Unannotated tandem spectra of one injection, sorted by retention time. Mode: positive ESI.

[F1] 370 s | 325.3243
99.9641:15
111.0871:10
114.8419:4
141.0917:14
141.1083:15
142.9299:15
145.0651:16
163.0446:16
167.1774:12
184.9455:16
225.1874:12
249.0150:15
267.2655:12
267.9069:9
269.1985:12
281.2926:12
285.2699:11
296.2897:14
303.2819:11
307.2323:9
307.3056:16
325.3199:100

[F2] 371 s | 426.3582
98.9994:31
120.1032:29
123.1145:34
221.0495:18
222.9653:22
236.9932:41
240.9839:22
298.3080:22
307.2658:45
308.0146:26
309.2139:24
320.0129:22
327.9373:20
331.1711:20
353.1330:25
357.1402:99
358.1495:27
369.2385:29
371.1840:8
381.1977:10
387.1430:29
388.1580:22
388.3188:37
392.1602:15
400.4890:8
405.1629:38
420.1097:28
423.0316:19
423.1790:24
424.2765:31
424.3795:17
426.3574:100

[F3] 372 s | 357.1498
99.0412:4
118.0077:3
127.0929:3
149.0942:5
177.0790:4
178.1666:4
185.1166:3
186.8402:3
210.0460:3
229.7602:4
238.9464:4
244.0810:3
246.2313:3
275.1492:3
296.1810:3
296.2990:12
297.2948:3
313.1746:3
314.1839:13
314.2228:3
315.1776:3
317.1891:3
319.2200:3
322.1713:3
324.3219:3
325.2797:3
328.6556:3
331.1935:3
332.1983:4
340.1714:3
342.0682:3
347.1820:3
350.1813:3
355.1441:3
355.3678:3
357.1461:100

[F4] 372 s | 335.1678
83.0850:100
213.1671:66
220.1335:28
223.9208:31
225.1376:67
233.1851:50
295.0688:71
331.7733:72

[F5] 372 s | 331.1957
91.0598:86
107.0467:59
135.1162:61
144.0485:30
147.1152:61
149.0626:47
181.1599:61
187.1151:68
203.1799:55
219.0923:61
237.1193:56
253.2137:47
258.0251:88
265.1716:62
289.1768:76
303.0610:62
305.1992:53
313.1804:100
313.3441:20
313.3864:47
314.1824:48
316.1761:42
317.2494:21
329.2043:45
329.2332:61
329.2657:44

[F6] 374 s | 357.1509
109.1243:19
205.8072:4
217.0908:18
236.8376:13
254.9875:9
269.2467:14
274.1862:21
294.9049:12
296.3011:37
301.2069:12
307.1846:12
313.1753:13
314.0071:16
314.1906:11
315.1803:20
319.9604:10
331.2010:29
332.2034:11
332.2305:11
333.1854:14
334.6511:5
355.1513:99
355.2065:18
355.2565:20
357.1464:100

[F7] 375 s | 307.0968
105.0349:23
121.0585:21
150.0899:31
163.0742:100
164.0786:55
165.0872:20
167.8503:9
172.8353:14
209.1009:27
221.1003:24
226.2201:22
226.9481:43
242.7520:6
245.2143:26
256.8691:26
261.2226:28
265.1717:19
273.1719:14
273.3331:38
289.1736:16
296.8837:24
304.9976:24
305.0984:28
305.1297:18
305.1541:22
305.1784:15

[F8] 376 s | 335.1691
105.0667:71
109.0993:55
142.0821:48
154.9320:68
221.1506:42
223.0788:38
245.0647:55
253.2119:100
254.2064:85
255.8080:35
263.9415:67
267.0582:39
268.2467:55
275.2549:19
310.2304:25
314.7551:41
316.2860:25
333.1881:72
333.2098:49

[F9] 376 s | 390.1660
114.0863:22
129.8338:15
132.1025:23
167.0365:29
207.0367:20
210.1557:26
223.1425:34
240.1726:33
243.1646:29
250.9637:16
255.2316:28
256.2284:19
259.1615:18
269.2451:21
270.2389:17
276.1572:18
279.1853:24
283.2640:26
286.1017:30
323.2226:18
325.2260:19
330.2308:24
349.0612:24
349.1257:18
349.1894:31
351.1206:22
356.2826:22
367.1520:18
370.3225:21
371.2654:16
372.3976:34
373.3392:20
377.2296:33
385.1609:19
388.2373:23
388.3357:100

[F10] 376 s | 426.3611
85.9725:10
99.0492:10
107.0508:12
107.0797:10
165.1306:10
208.9427:5
225.0511:10
231.1018:9
277.7604:6
279.2352:8
283.0798:12
307.2647:20
307.9839:5
308.2574:12
308.2908:27
308.3228:17
312.1616:13
317.2070:11
344.1551:9
351.8819:12
355.1526:13
356.1586:7
357.1377:8
358.1459:7
365.8319:9
392.1572:9
393.2339:10
406.3747:6
411.3167:8
416.8330:15
418.2809:13
420.7881:12
424.0730:13
426.3556:100

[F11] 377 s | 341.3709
104.9545:10
109.0993:25
117.0949:5
163.0759:42
164.8878:12
198.0941:12
225.0361:27
239.2450:22
240.2250:21
254.0887:14
282.8019:13
293.0790:26
296.2917:100
296.7740:13
296.9386:9
297.3010:21
298.3052:23
307.1391:37
307.2647:23
308.7423:6
317.1715:21
323.2190:18
327.2932:35
339.1099:21
339.1719:13
339.3387:23

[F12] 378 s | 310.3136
178.1585:44
189.8832:64
218.0241:19
227.9204:37
237.1161:46
250.8027:31
251.0739:67
269.7677:58
271.2670:53
280.2946:100
282.0257:21
282.2731:82
292.2929:76
293.1980:49
294.1872:46
297.2436:22

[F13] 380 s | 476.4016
103.1052:60
105.0361:48
183.1345:32
201.1651:40
224.9676:31
255.9678:43
258.9822:31
263.1662:53
283.2609:30
287.1837:43
300.2267:40
304.1989:34
346.1966:49
351.1375:28
365.1286:30
365.1700:55
366.1520:40
369.1423:69
370.1275:28
387.1207:32
387.1520:95
392.1438:38
401.2953:64
405.1664:100
406.1543:37
410.1591:72
411.3291:29
412.2015:30
417.0812:35
428.1696:34
430.3470:37
436.2883:46
439.3244:33
443.3132:40
455.3584:31
461.3112:48

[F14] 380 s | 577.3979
159.1171:18
308.1273:14
319.2132:17
323.1870:14
327.1062:22
330.0466:3
358.2429:20
365.0674:22
365.1292:23
366.1346:19
370.0585:8
383.7523:27
413.2488:16
461.1103:33
477.3379:17
481.2116:11
503.3839:18
504.4070:16
511.3415:28
559.3527:13
563.3516:11
563.8572:8
575.3135:21
575.8207:12
577.3911:100

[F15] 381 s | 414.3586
105.0281:20
107.9777:7
111.0394:9
123.0775:14
159.8589:14
161.0868:17
187.1456:16
189.1659:16
191.1861:15
209.0438:15
219.7504:10
245.1587:18
267.2247:14
278.2820:16
281.2583:14
283.1407:16
295.2608:47
296.2605:20
315.1585:16
324.6849:8
329.2123:14
349.2331:12
352.1665:22
353.1270:13
360.1484:12
363.0210:16
366.0688:16
371.1473:11
375.1805:20
395.2622:15
395.3413:12
397.2948:11
412.1172:17
412.2142:7
412.3476:14
414.3582:100

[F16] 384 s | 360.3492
79.0655:7
105.0299:15
145.9203:14
163.0713:24
164.0734:10
205.1194:12
221.1506:13
249.1162:16
261.0617:8
280.9005:4
282.0426:14
291.1976:12
291.8365:7
319.1560:8
324.3145:26
325.3224:13
341.2662:11
342.3311:32
349.2025:8
358.0843:9
358.1394:8
358.2387:13
358.3242:13
360.3438:100

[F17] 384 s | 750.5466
135.1093:28
141.8165:32
198.1977:26
207.1684:30
215.0719:32
221.0736:30
229.0819:36
267.1264:22
283.2611:100
284.2664:34
301.1721:25
348.2286:26
381.2957:30
402.3646:68
402.3961:27
403.3606:28
404.3548:23
406.2582:22
438.2357:21
510.2839:23
525.3841:28
563.3511:28
592.2219:33
597.1047:30
598.4672:23
607.1657:23
623.3686:35
625.3530:23
634.3643:21
676.4633:25
702.4362:22
719.5302:26
732.6917:23
733.4893:34
747.4735:23
748.4330:22

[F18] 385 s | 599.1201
121.0714:17
185.0405:20
194.0498:16
259.1802:15
283.2501:18
287.2031:22
305.1674:16
326.2024:26
354.2485:19
361.2355:17
395.2566:22
399.1559:19
407.2811:18
413.2558:15
430.0238:17
478.2677:25
483.2603:15
495.1860:20
516.1492:17
534.1100:19
534.5839:27
535.3481:18
543.3309:22
552.2049:20
553.1501:17
572.3188:18
578.1324:38
579.1290:28
579.3302:17
581.3392:17
581.3872:18
587.2714:20
595.3881:24
596.6952:24
597.3466:22
599.1137:100

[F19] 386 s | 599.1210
107.9752:7
133.0832:8
176.9569:9
191.1770:10
193.0392:7
193.0917:9
227.1247:10
287.1121:7
295.1128:9
312.3123:9
313.1676:9
315.1997:7
317.1923:7
330.3243:7
341.0656:7
360.0790:8
365.1235:17
385.1017:8
386.0857:8
425.2963:10
432.2556:10
461.3400:8
470.3483:9
518.3040:7
535.3759:7
551.2794:9
578.1358:14
579.1135:13
579.1472:13
582.3764:7
592.3857:7
595.2959:8
596.1121:9
596.5009:8
596.6176:8
599.1147:100

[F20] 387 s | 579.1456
77.9315:9
121.0299:9
137.0968:9
148.9093:9
149.0214:39
150.0256:22
183.1071:7
191.0725:8
192.0615:11
193.0464:38
199.1007:8
205.0849:11
229.0545:11
245.1422:10
265.2037:7
269.0419:11
275.1620:9
297.0364:9
302.1742:7
342.0655:9
359.0715:9
385.0981:18
441.2611:8
444.5241:8
483.1860:9
527.3514:7
543.3078:10
544.3939:8
569.0999:9
574.6879:10
575.8480:7
576.9901:9
577.1328:100
577.3142:7
577.3453:20
579.1488:24

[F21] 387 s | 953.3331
121.0605:13
136.9872:16
260.8492:15
269.0716:15
282.1993:19
283.2579:15
284.2642:14
297.2364:100
298.2374:26
312.1505:14
330.3315:17
332.3096:20
339.9727:13
375.9428:25
377.1919:84
378.1948:17
379.1915:13
390.2118:15
393.1543:20
400.1831:13
402.3533:15
418.5041:14
503.2799:13
532.3453:15
547.3841:13
600.0986:18
600.1427:13
603.3063:16
607.3953:18
611.0947:15
824.5159:14
919.4780:13
941.9688:16
948.5226:22
950.6509:18
951.5655:29

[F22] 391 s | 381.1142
147.8623:25
211.1901:22
212.2008:22
235.1621:20
257.1024:28
265.1688:24
270.2784:20
285.1501:31
311.0446:24
330.1841:34
335.2487:32
336.3027:37
339.1929:25
349.1955:33
355.2130:17
378.9988:14
379.1609:31
379.2003:19
379.2511:29
381.1112:100

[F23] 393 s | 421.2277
78.9027:4
150.1263:2
171.1358:5
180.0390:6
231.0319:5
261.1805:3
289.2307:5
291.2211:4
298.9962:5
299.8813:4
301.1856:4
311.9186:7
322.2032:4
333.1230:6
337.7087:3
339.6500:4
341.2639:100
341.7551:4
342.2664:26
343.2802:3
344.3246:4
351.0792:5
363.1259:6
364.2875:4
365.1146:8
374.8401:4
392.3380:5
399.1364:5
401.1629:6
403.2585:4
418.4025:4
419.1458:5
419.2427:6
419.2905:4

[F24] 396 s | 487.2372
119.0457:6
142.9380:19
165.0744:6
190.1248:6
222.9688:10
223.9750:6
240.9791:5
245.1177:5
261.1776:5
293.1881:5
297.2508:6
313.2812:5
319.2273:11
321.8464:5
359.0380:5
363.2440:7
365.1433:11
366.1444:5
381.1870:8
383.1470:13
391.2473:5
401.1688:7
403.1755:5
406.1915:6
407.2619:5
408.2643:5
417.3208:6
419.1714:8
421.1843:5
437.1834:5
442.1921:10
443.1937:5
443.6609:5
481.0193:6
485.3492:5
487.2308:100

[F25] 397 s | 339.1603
98.9837:5
105.0278:14
115.9239:11
116.1070:12
142.9383:11
157.9115:9
174.1906:9
186.9054:5
201.8118:11
237.1130:5
266.7295:16
298.1433:13
303.3103:8
313.1079:10
313.2136:10
324.2859:12
324.3218:9
325.3154:18
327.6530:7
335.9079:7
337.0995:14
337.2371:8
339.1555:100

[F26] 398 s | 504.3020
102.0869:19
116.9828:28
157.1046:22
233.0815:18
246.1124:25
250.1758:25
270.8704:19
283.2658:100
284.2635:44
285.2637:21
306.1837:22
311.2545:21
329.2039:18
337.2041:28
344.2469:21
351.4335:21
359.2638:19
371.1652:19
372.1743:21
374.1544:22
385.7192:18
397.1664:28
399.7569:26
422.1319:23
423.1712:25
432.1648:21
439.1107:18
439.1541:27
440.1414:45
442.1397:20
460.1994:18
464.1188:22
467.3275:22
469.3260:18
498.5848:19
502.3161:18

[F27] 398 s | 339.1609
104.1383:13
105.0362:19
112.1155:8
125.0924:13
142.9365:20
221.1207:14
254.9679:11
259.1932:13
279.1550:17
279.1882:13
289.2781:16
293.2592:7
310.2966:5
315.1645:17
320.1592:14
324.3293:14
325.6564:19
327.2603:6
333.8754:12
337.1054:56
339.1571:100

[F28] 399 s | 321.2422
112.1471:34
161.0989:46
168.0332:50
261.3188:21
271.2243:28
277.1831:41
279.2181:31
282.1258:53
303.2305:35
306.2115:25
318.3952:33
319.0562:5
321.2411:100

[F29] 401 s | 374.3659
177.1030:16
199.9981:22
200.1670:17
212.8768:13
235.1376:11
263.2275:21
277.1273:12
277.1737:12
284.2667:10
311.2691:15
321.3326:7
330.6760:19
332.7495:17
333.6906:17
338.3224:19
338.3497:15
339.3426:15
343.7234:12
346.1965:13
356.3457:29
359.1475:15
368.1962:19
371.0508:19
372.1643:35
372.3467:25
374.3647:100

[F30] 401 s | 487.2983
133.0839:16
142.9352:11
169.1976:11
189.1163:12
203.9610:10
222.9748:13
229.1936:16
230.1226:13
239.1743:13
240.1573:10
241.1453:12
245.1427:13
246.9035:11
257.2395:13
257.2618:14
260.9880:11
300.2094:11
303.8830:14
311.2656:11
315.2251:11
379.1497:13
401.1640:12
407.3331:100
408.3417:36
410.3135:37
419.2627:14
425.2791:12
432.1904:17
440.0212:24
442.2075:11
443.1832:14
445.2052:14
447.1980:11
471.3514:14
472.3544:13
485.3183:15

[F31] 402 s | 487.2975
89.1008:19
109.0659:17
122.9248:21
133.0852:32
134.0854:22
175.9181:17
180.1165:22
187.0987:18
196.1183:18
221.1416:17
222.0423:21
239.1441:21
241.9524:20
245.1424:21
258.9883:17
273.1750:19
277.0010:22
283.1131:20
301.2760:17
352.3148:21
367.1309:20
375.0599:24
393.1389:18
397.3610:18
400.2268:18
401.1607:17
403.3746:17
406.2941:26
407.3387:100
408.3357:54
419.1909:35
424.1866:18
440.3546:22
442.1818:30
453.3213:21
470.3574:18

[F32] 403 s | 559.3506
109.1033:36
126.1097:23
127.1085:33
144.0437:25
147.1151:22
157.0997:25
171.1056:27
197.1286:24
201.1705:25
227.1248:66
227.1519:24
229.1300:24
256.0976:25
283.1633:25
300.1573:24
329.8111:28
337.2043:23
357.2221:22
371.2429:72
372.2460:23
395.3362:30
396.7066:27
397.2181:43
398.2192:35
398.2542:51
415.2318:100
459.3034:24
477.2198:28
481.3375:23
521.3495:22
539.4090:24
541.3337:68
542.3380:69
554.4951:28
556.3291:25
559.3424:24

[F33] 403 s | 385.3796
82.0342:11
97.0958:11
106.9334:11
118.9219:9
125.0992:11
194.1360:19
236.2955:9
252.1600:16
255.2351:16
265.9013:14
269.2548:16
276.1471:15
283.2499:17
283.2628:11
283.7833:12
284.8909:12
297.2747:11
298.2729:16
298.2823:11
305.2860:12
320.1950:12
324.1749:14
324.3243:100
324.3649:10
325.0678:10
325.3250:29
326.3394:9
327.3578:8
349.1056:10
358.6720:8
359.1735:12
365.6908:16
366.0373:15
370.7706:13
383.1878:21
383.3075:12

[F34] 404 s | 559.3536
142.1770:27
151.1083:33
171.1151:23
187.1478:25
191.1387:31
193.1140:24
224.0369:31
225.9267:23
227.1279:50
235.0854:29
243.1303:35
283.2136:28
297.2266:25
371.2408:100
372.2399:28
384.1028:28
389.2535:26
391.0738:27
397.2160:47
415.2313:79
417.2270:24
418.7204:31
439.3237:27
441.2490:24
452.1441:32
481.3420:26
490.7014:24
499.3410:24
510.1623:27
510.9763:27
523.3466:28
541.3317:66
541.4311:33
542.3281:26
542.3591:33
556.8364:24

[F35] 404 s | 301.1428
226.8940:7
235.2472:19
257.2467:30
262.2690:24
273.8828:10
281.6883:18
282.2330:14
299.3457:23
301.1418:100

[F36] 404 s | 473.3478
119.0890:19
177.8957:6
190.9737:11
277.1204:14
289.2242:10
291.1670:9
319.2235:14
338.1296:13
341.2147:7
349.1763:11
353.1074:11
359.9547:4
375.6616:6
385.0474:9
385.2193:21
388.1900:10
408.1497:10
414.3373:10
427.3705:10
430.3712:12
434.1285:9
435.3528:15
437.9106:9
439.1652:16
443.7821:14
450.2289:13
453.3765:9
458.3485:4
459.3675:14
465.8832:9
470.9490:15
471.2644:13
471.3489:7
473.3442:100

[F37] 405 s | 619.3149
107.0014:7
142.9405:7
145.9131:7
198.9663:8
215.0807:8
227.1490:6
241.0926:6
265.0842:6
265.1058:10
266.1092:6
275.1757:8
307.9803:6
319.1774:8
319.2166:7
320.2257:8
371.1618:6
405.3040:8
421.8053:7
431.2100:6
439.2488:8
441.1991:7
449.3131:6
453.3598:7
455.3198:6
499.3553:21
501.3581:6
513.1971:7
527.7592:6
539.3632:7
577.8423:7
583.3336:6
596.2928:10
616.2531:6
617.3665:9
617.4512:7
619.3083:100

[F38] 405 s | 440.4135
118.0704:16
135.0723:16
145.0177:20
155.0807:22
172.0903:21
177.1267:24
192.0921:22
253.1662:20
283.1669:24
283.2585:32
284.2631:26
306.0796:19
316.2895:16
333.2033:28
335.2337:20
340.2449:22
340.3128:19
371.1643:38
372.1671:11
375.6541:20
378.1348:19
379.2774:18
387.2535:26
398.1909:24
405.3080:13
407.2899:15
414.2565:16
417.0971:18
419.2176:24
421.2618:14
423.3028:23
424.2984:33
425.4143:25
438.2649:16
438.7651:30
440.4182:100

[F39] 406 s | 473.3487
101.9905:48
159.1145:49
256.9265:37
289.0043:33
310.2724:35
313.2103:33
317.2920:38
336.9121:49
351.1205:56
367.1654:36
379.1688:42
390.1416:35
403.4868:35
426.2110:36
431.2843:52
432.2728:35
433.1340:55
435.3612:25
451.1502:49
452.2778:63
452.6607:51
457.2585:19
466.1325:52
469.1497:46
470.2584:43
470.3749:38
471.1349:42
471.2473:33
471.3164:100
471.3510:32

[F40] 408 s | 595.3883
112.0500:10
113.0573:9
127.0366:11
138.0538:11
171.0653:11
184.1022:9
188.1071:15
200.0901:8
210.1162:9
216.0961:9
232.1312:12
243.1268:12
291.3024:9
331.1748:9
383.2624:10
389.3118:10
404.7424:11
430.3788:9
446.4815:9
456.9597:11
494.2916:9
495.3795:21
495.4106:11
502.7797:9
509.2691:14
511.2500:10
517.3709:72
518.3764:31
533.3236:11
564.3472:10
571.8284:10
589.8954:11
591.0056:10
593.3135:9
593.6942:11
595.3834:100

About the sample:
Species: Homo sapiens
MS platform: maXis
Preparation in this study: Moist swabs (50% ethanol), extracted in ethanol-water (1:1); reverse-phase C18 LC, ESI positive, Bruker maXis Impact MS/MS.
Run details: method: electrospray ionization (positive), C18 reverse phase, maXis Impact; extract: ethanol-water (1:1); clinical group: healthy; material: skin swab
Project: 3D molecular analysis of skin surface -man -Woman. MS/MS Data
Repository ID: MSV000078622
